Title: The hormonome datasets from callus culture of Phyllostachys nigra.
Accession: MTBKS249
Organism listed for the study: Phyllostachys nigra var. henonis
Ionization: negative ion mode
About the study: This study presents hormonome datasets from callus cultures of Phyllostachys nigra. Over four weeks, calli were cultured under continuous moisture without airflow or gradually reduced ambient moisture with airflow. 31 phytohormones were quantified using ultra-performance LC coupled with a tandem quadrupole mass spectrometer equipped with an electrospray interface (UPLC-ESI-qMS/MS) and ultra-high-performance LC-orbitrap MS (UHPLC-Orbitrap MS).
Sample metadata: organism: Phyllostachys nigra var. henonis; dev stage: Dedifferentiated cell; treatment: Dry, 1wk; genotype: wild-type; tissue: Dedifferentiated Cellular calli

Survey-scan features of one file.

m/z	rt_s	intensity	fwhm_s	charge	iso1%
322.094	1161	1.7e3	2	-	-
328.177	1163	2.8e3	8	-	-
322.094	1165	1.0e3	3	-	-
322.130	1166	1.8e3	7	-	-
322.151	1171	1.4e3	2	-	-
322.166	1171	7.2e3	10	-	-
328.223	1173	3.5e6	8	-	-
322.203	1175	1.9e4	10	-	-
328.177	1183	2.2e3	18	-	-
328.249	1189	2.4e3	6	-	-
322.094	1194	1.4e3	3	-	-
328.213	1196	2.5e3	3	-	-
322.211	1197	3.4e3	8	-	-
328.149	1203	3.2e3	7	-	-
322.136	1203	2.4e4	9	-	-
328.177	1208	1.5e3	11	-	-
322.166	1210	2.5e3	9	-	-
328.156	1210	1.3e3	2	-	-
322.167	1221	1.4e3	2	-	-
328.156	1224	2.1e3	3	-	-
328.177	1226	2.0e3	7	-	-
